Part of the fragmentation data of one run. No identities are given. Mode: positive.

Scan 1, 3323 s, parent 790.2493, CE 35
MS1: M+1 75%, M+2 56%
>30%: 502.850	444.922	428.968	371.002	355.084	281.147. 10-30%: 740.631	341.142	325.121	267.071.

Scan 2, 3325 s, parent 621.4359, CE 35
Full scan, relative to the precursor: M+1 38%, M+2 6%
>30%: 495.350. 10-30%: 496.343	349.262	295.247. <10%: 327.232.

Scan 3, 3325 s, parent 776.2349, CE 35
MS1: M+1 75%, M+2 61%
>30%: 759.404	502.767	281.180. 10-30%: 740.826	740.084	521.374	444.948	429.074	355.078	341.135.

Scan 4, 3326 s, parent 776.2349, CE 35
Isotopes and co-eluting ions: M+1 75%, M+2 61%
>30%: 760.509	741.652	502.970	429.009	281.112. 10-30%: 740.919	504.030	445.891	430.061	282.172.

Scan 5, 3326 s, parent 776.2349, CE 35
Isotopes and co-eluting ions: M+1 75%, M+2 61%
>30%: 761.451	759.793	742.225	505.157	504.101	431.085	372.976	283.156	282.114	281.098.

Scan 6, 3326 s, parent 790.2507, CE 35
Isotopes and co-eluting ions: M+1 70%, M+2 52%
>30%: 502.899	444.972	429.070	371.087	355.114	341.117	281.026. 10-30%: 296.990	267.087	249.196.

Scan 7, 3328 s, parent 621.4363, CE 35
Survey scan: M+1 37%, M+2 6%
>30%: 495.328. 10-30%: 496.395	349.168. <10%: 603.259	497.350	327.394	295.349.

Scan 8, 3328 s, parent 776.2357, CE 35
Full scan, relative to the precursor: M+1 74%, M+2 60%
>30%: 759.510	740.383	502.754	428.934	281.103. 10-30%: 758.853	444.880	371.023	341.153	267.034.

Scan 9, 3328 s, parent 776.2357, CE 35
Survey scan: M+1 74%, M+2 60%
>30%: 760.420	741.265	504.076	502.733	444.764	370.932	282.055	281.142. 10-30%: 741.873	522.138.

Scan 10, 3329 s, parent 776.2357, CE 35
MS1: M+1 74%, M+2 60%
>30%: 761.370	743.040	742.390	504.816	446.917	431.104	429.293	370.891	282.329	281.218.

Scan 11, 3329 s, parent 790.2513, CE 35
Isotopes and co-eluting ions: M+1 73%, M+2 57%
>30%: 502.995	444.929	428.848	370.886	354.980	281.130	267.021. 10-30%: 341.193	265.089	251.117.

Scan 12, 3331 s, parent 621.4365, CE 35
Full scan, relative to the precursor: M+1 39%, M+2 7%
>30%: 495.312. 10-30%: 496.330	349.329	295.194. <10%: 602.580	601.595	369.270	327.230.

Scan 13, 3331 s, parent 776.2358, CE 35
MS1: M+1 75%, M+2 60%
>30%: 759.382	740.739	502.831	281.083. 10-30%: 739.840	444.885	428.975	370.989	355.309	341.054.

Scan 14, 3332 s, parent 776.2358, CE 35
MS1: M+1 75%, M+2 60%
>30%: 760.454	741.854	741.210	503.890	502.824	429.887	371.003	282.073	281.162. 10-30%: 355.015.

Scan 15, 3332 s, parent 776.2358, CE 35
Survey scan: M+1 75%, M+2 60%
>30%: 761.386	742.557	741.763	504.925	502.758	446.919	431.151	428.885	282.264	281.165.

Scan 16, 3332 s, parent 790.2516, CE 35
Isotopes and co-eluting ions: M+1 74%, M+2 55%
>30%: 503.040	444.907	428.978	370.988	355.045	341.014	281.137. 10-30%: 518.606	267.151	249.135.

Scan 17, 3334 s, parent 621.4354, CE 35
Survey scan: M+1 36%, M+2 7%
>30%: 495.312. 10-30%: 496.338	349.175	295.239. <10%: 603.231	602.172	350.247	327.335.

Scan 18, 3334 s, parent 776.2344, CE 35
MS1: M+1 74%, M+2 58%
>30%: 759.410	740.396	502.861	428.983	281.193. 10-30%: 520.971	444.989	370.946	355.077	267.104.

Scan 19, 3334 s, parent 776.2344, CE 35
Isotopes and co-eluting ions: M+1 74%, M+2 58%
>30%: 760.589	759.849	741.784	741.017	504.120	502.935	429.883	371.978	282.184	281.093.

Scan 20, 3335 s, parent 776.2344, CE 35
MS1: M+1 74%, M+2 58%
>30%: 761.547	742.595	741.602	504.862	503.029	357.155	283.155	282.149	281.027. 10-30%: 429.204.

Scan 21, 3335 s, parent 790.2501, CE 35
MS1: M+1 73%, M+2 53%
>30%: 502.943	444.920	429.026	370.875	355.065	341.001	281.052. 10-30%: 740.280	267.020	265.139.

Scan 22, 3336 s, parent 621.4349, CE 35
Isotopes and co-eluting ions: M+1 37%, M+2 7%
>30%: 495.330. 10-30%: 496.307	349.278. <10%: 602.184	327.302	295.181.

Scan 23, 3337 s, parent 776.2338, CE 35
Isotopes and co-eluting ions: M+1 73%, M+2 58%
>30%: 759.476	740.506	502.950	429.005	281.123. 10-30%: 758.408	444.828	370.903	354.968	341.102.

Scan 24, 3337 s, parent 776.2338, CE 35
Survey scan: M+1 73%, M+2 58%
>30%: 760.385	741.841	741.038	503.732	502.796	446.080	429.998	428.995	281.125. 10-30%: 282.125.

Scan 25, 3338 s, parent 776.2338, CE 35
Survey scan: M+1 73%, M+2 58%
>30%: 761.295	742.632	741.540	504.902	430.984	429.043	372.247	283.146	282.186	281.068.

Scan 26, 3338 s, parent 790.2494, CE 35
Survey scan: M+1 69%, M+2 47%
>30%: 502.939	444.974	428.974	371.026	355.194	341.070	281.117. 10-30%: 740.227	267.035	265.163.

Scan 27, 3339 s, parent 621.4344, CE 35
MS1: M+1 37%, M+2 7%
>30%: 495.296. 10-30%: 496.384	349.213. <10%: 601.625	369.223	327.259	295.273.

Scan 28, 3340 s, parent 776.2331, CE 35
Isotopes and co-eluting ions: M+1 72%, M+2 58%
>30%: 759.385	502.941. 10-30%: 740.735	740.009	521.205	444.819	429.027	371.000	281.045	267.089.

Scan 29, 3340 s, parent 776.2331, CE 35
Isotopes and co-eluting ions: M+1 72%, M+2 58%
>30%: 760.090	741.905	741.149	503.767	444.806	430.128	429.092	371.882	282.149	281.192.

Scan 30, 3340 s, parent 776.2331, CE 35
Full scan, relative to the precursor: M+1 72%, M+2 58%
>30%: 761.366	742.658	520.807	505.049	504.228	502.798	431.161	355.185	341.200	281.176.

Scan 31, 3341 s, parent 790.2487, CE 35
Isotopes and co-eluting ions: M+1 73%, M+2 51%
>30%: 502.956	444.915	429.055	370.898	355.171	341.145	281.039. 10-30%: 740.437	518.804	267.086.

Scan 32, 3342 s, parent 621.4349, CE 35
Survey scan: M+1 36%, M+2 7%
>30%: 495.341. 10-30%: 496.349	349.260	295.184. <10%: 602.204	601.390	369.179	327.313.

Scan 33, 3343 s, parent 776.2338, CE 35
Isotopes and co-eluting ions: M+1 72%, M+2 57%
>30%: 759.299	502.824	281.157. 10-30%: 740.895	740.293	521.282	444.804	428.995	370.991	355.004.

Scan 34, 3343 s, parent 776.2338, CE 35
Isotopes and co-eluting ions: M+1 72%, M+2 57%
>30%: 760.581	741.096	503.979	503.001	282.131	281.105. 10-30%: 759.966	741.740	429.987	428.962.

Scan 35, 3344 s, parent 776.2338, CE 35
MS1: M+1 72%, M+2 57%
>30%: 761.345	742.878	742.014	504.920	503.975	429.143	370.971	283.156	281.130. 10-30%: 759.686.

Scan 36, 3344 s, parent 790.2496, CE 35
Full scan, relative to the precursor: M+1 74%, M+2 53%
>30%: 502.950	444.933	429.034	370.908	355.009	341.049	281.101. 10-30%: 740.572	324.965	267.030.

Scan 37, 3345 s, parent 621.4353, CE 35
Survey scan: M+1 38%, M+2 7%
>30%: 495.326. 10-30%: 496.359	349.218	295.288. <10%: 601.593	369.312	350.339	327.330.

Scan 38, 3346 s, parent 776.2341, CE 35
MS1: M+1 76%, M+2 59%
>30%: 759.481	740.515	521.328	502.799	428.858	370.987	281.120. 10-30%: 757.529	355.124	340.910.

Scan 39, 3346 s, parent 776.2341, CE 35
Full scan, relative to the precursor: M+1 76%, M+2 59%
>30%: 760.374	741.657	740.905	504.050	429.901	281.092. 10-30%: 503.075	502.473	445.940	282.158.

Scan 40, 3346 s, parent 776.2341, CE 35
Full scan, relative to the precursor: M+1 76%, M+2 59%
>30%: 761.459	742.354	504.908	446.904	431.001	341.240	283.111	281.056	267.060. 10-30%: 429.863.

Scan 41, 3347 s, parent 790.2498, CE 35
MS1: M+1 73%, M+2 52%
>30%: 503.011	444.880	428.947	370.955	355.113	341.111	281.070. 10-30%: 740.510	296.955	267.079.

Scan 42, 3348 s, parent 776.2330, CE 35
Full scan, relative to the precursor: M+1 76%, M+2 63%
>30%: 740.564	502.835	444.919	428.938	370.920	355.130	281.084. 10-30%: 758.410	518.823	341.161.

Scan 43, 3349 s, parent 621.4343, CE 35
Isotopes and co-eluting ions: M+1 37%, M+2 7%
>30%: 495.353. 10-30%: 349.339	295.261. <10%: 496.340	327.319.

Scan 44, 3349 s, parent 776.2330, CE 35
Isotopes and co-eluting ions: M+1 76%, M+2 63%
>30%: 760.608	760.006	741.359	503.786	282.052	281.115. 10-30%: 502.715	445.133	429.924	342.200.

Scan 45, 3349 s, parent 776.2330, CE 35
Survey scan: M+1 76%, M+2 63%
>30%: 742.562	741.831	505.171	504.495	502.882	430.812	283.192	282.078	281.157	267.017.

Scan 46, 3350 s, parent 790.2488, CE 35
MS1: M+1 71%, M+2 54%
>30%: 502.830	445.052	429.044	370.974	355.139	341.106	281.152. 10-30%: 740.390	267.095	248.931.

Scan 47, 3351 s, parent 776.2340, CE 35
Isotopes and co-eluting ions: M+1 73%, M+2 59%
>30%: 758.412	740.443	502.823	445.112	429.012	370.973	355.177	281.118. 10-30%: 518.952	341.126.

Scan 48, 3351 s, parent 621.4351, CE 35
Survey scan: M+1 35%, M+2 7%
>30%: 495.319. 10-30%: 349.239. <10%: 496.464	327.285	295.283.

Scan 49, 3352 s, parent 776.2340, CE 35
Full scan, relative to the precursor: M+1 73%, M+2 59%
>30%: 760.571	741.753	740.922	503.907	502.904	444.865	430.074	429.014	282.180	281.161.

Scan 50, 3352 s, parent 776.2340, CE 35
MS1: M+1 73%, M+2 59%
>30%: 742.144	504.701	502.827	431.007	429.088	370.722	341.140	283.161	282.038	281.081.

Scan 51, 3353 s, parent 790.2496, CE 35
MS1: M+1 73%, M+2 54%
>30%: 502.972	444.823	429.055	370.983	355.099	341.133	281.136. 10-30%: 740.485	297.048	267.120.

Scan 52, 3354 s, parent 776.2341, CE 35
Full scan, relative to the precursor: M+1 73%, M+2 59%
>30%: 740.550	502.823	444.934	428.979	370.914	355.047	281.118. 10-30%: 758.427	518.803	341.099.

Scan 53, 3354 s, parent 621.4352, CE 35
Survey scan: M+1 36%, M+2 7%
>30%: 495.321. 10-30%: 349.253. <10%: 496.470	327.299	295.216.

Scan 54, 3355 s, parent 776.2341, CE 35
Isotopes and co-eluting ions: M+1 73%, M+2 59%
>30%: 760.395	741.730	740.987	503.840	503.040	282.287	281.057. 10-30%: 430.160	371.916	371.030.

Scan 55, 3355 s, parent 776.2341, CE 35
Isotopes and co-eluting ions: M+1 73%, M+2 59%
>30%: 761.462	742.663	505.014	504.118	283.099	281.134. 10-30%: 430.785	373.089	371.003	355.014.

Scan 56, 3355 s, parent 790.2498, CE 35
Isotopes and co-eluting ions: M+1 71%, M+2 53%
>30%: 502.877	444.884	429.047	370.954	354.996	341.085	281.045. 10-30%: 740.467	267.001	249.079.

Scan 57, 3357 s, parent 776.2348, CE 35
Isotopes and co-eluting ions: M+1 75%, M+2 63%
>30%: 740.586	502.834	444.857	429.068	370.888	355.065	281.107. 10-30%: 518.758	341.085	267.072.

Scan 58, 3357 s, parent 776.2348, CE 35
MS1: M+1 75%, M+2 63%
>30%: 760.290	741.506	503.981	370.933	282.147	281.178. 10-30%: 522.210	502.805	430.074	356.179.

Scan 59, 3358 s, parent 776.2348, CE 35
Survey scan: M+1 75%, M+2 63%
>30%: 742.516	504.990	504.077	283.177	281.082. 10-30%: 741.887	502.747	431.092	371.087	282.193.

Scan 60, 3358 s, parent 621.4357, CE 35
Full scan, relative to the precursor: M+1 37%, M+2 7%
>30%: 495.337. 10-30%: 496.342	349.269	295.256. <10%: 327.352.

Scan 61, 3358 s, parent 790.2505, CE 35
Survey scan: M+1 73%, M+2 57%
>30%: 502.900	445.047	429.027	371.052	355.105	341.058	281.169. 10-30%: 740.737	296.941	267.077.

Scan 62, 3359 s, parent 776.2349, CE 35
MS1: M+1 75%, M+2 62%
>30%: 740.615	502.827	444.914	428.972	370.879	355.077	281.184. 10-30%: 518.740	341.162	267.094.

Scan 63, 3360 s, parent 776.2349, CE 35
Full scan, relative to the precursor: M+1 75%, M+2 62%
>30%: 760.657	759.902	741.473	740.725	504.031	503.119	430.055	429.094	341.060	281.150.

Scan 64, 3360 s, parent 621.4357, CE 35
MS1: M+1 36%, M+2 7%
>30%: 495.333. 10-30%: 349.341	295.264. <10%: 496.360	327.388.

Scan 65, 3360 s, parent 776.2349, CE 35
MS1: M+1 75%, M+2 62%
>30%: 742.190	505.025	504.087	502.872	430.995	428.886	370.943	283.136	282.165	281.118.

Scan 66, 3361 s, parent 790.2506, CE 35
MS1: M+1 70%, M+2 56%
>30%: 502.946	444.946	428.943	370.906	355.151	341.101	281.109. 10-30%: 325.071	267.043	265.158.

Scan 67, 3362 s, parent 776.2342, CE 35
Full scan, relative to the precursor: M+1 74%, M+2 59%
>30%: 740.581	502.848	445.073	428.973	371.010	355.077	281.135. 10-30%: 758.351	518.824	341.088.

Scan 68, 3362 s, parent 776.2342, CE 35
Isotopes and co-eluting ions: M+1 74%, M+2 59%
>30%: 760.502	741.478	503.918	502.875	429.082	370.884	341.113	282.119	281.111	267.087.

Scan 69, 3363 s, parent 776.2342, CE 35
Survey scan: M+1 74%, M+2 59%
>30%: 742.581	741.463	504.942	504.013	431.036	428.934	355.031	341.083	283.117	281.260.

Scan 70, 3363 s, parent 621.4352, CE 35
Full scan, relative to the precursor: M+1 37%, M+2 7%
>30%: 495.314. 10-30%: 349.268	295.323. <10%: 496.305	327.279.

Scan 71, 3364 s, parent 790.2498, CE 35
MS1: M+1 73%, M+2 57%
>30%: 503.003	444.845	428.943	370.966	355.023	341.102	281.093. 10-30%: 325.055	296.954	267.005.

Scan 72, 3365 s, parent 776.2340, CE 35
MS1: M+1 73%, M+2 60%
>30%: 740.538	502.946	444.901	428.954	370.983	355.072	281.115. 10-30%: 518.838	341.074	267.077.

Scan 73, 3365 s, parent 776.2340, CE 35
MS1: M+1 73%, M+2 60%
>30%: 760.265	741.243	503.894	502.931	444.879	430.012	429.032	371.993	282.103	281.080.

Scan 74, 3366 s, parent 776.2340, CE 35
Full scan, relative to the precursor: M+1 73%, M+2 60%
>30%: 742.395	505.059	503.948	503.075	446.345	430.983	343.018	283.181	282.168	281.115.

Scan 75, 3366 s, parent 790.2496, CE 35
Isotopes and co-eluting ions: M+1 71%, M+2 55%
>30%: 502.891	444.933	429.023	371.015	355.104	341.045	281.110. 10-30%: 740.610	325.059	267.033.

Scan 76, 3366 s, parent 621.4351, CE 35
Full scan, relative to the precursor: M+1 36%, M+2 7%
>30%: 495.357. 10-30%: 349.251	295.268. <10%: 496.484	327.393.

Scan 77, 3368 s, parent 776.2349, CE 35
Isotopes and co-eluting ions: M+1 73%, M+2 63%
>30%: 740.426	502.831	444.896	429.070	370.933	355.056	281.144. 10-30%: 518.753	341.028	267.052.

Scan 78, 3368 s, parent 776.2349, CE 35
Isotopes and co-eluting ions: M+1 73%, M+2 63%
>30%: 760.501	741.732	740.861	519.160	504.005	502.855	430.062	428.966	282.202	281.062.

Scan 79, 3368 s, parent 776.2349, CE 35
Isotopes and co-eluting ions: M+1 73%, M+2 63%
>30%: 742.581	505.045	504.318	502.820	431.014	429.911	283.082	282.125	281.107. 10-30%: 372.902.

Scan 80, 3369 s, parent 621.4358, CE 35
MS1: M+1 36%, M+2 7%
>30%: 495.330. 10-30%: 349.230. <10%: 496.276	369.384	327.329	295.249.

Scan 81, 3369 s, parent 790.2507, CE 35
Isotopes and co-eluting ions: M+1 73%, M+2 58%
>30%: 503.043	444.940	428.957	370.898	355.132	341.076	281.187. 10-30%: 518.769	325.018	267.116.

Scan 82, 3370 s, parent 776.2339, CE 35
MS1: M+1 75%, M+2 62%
>30%: 740.487	502.802	444.898	428.986	370.977	355.060	281.061. 10-30%: 758.423	518.778	341.083.

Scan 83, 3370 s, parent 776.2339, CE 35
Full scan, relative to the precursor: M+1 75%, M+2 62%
>30%: 760.446	741.820	741.164	504.022	502.886	444.982	429.914	428.986	282.106	281.268.

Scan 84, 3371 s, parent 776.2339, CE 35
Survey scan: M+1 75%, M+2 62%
>30%: 742.676	741.731	504.830	503.884	502.921	429.818	283.093	281.086. 10-30%: 341.058	266.899.

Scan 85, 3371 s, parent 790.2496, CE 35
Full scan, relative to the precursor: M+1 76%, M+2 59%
>30%: 503.059	444.849	428.870	370.993	355.027	341.069	281.142. 10-30%: 502.419	325.073	267.116.

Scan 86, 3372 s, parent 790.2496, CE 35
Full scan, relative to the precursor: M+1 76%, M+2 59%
>30%: 503.910	502.881	446.031	428.960	371.924	370.902	355.021	341.039	282.123	281.045.

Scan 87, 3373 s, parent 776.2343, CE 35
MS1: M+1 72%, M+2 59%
>30%: 740.421	502.988	444.898	428.977	371.038	355.024	281.073. 10-30%: 518.828	502.292	341.042.

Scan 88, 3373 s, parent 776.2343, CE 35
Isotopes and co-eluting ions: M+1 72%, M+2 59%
>30%: 760.328	741.592	740.756	503.975	503.249	430.005	282.145	281.074. 10-30%: 428.857	370.964.

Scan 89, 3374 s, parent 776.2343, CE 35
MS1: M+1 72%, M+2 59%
>30%: 742.974	742.344	504.888	502.780	431.099	429.040	370.808	283.094	281.989	281.117.

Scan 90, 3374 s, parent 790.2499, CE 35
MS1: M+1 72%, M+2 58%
>30%: 502.904	444.898	429.067	370.922	355.098	341.009	281.066. 10-30%: 325.133	296.989	267.071.

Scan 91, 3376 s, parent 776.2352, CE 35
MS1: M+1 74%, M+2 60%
>30%: 740.536	502.902	444.979	429.079	370.938	355.097	281.080. 10-30%: 518.772	341.078	267.066.

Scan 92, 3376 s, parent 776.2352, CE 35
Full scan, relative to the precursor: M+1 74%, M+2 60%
>30%: 760.333	741.661	503.863	502.811	430.014	428.935	370.961	282.160	281.149. 10-30%: 444.831.

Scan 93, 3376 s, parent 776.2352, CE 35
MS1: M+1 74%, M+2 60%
>30%: 761.493	742.571	741.763	505.071	502.963	429.888	370.949	355.241	282.052	281.030.

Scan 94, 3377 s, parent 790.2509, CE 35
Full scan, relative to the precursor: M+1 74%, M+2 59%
>30%: 502.988	445.070	429.083	371.010	355.115	341.068	281.135. 10-30%: 740.433	325.171	267.081.

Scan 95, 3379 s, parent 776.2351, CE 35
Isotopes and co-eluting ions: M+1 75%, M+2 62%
>30%: 740.474	502.799	444.938	428.948	370.917	355.057	281.119. 10-30%: 758.420	518.865	341.096.

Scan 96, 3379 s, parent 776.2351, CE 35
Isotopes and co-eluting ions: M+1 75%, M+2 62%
>30%: 760.269	741.848	741.218	503.890	502.814	429.909	429.062	282.091	281.111. 10-30%: 372.100.

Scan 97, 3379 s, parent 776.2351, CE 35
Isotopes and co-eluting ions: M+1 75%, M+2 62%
>30%: 742.570	504.874	354.990	281.031. 10-30%: 761.450	502.739	445.974	431.027	283.090	282.095.

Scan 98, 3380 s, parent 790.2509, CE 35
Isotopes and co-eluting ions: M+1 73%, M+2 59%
>30%: 502.844	445.032	428.996	370.980	355.029	341.090	281.151. 10-30%: 518.767	267.138	251.148.

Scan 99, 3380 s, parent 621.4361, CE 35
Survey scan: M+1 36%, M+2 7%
>30%: 495.269. 10-30%: 349.253	295.245. <10%: 496.372	327.354.

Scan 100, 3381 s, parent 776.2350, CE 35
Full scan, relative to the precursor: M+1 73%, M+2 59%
>30%: 740.536	502.829	444.896	429.016	370.907	355.075	281.125. 10-30%: 518.770	341.177	267.165.

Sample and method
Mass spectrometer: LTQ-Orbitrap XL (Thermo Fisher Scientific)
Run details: blank injection
Dataset: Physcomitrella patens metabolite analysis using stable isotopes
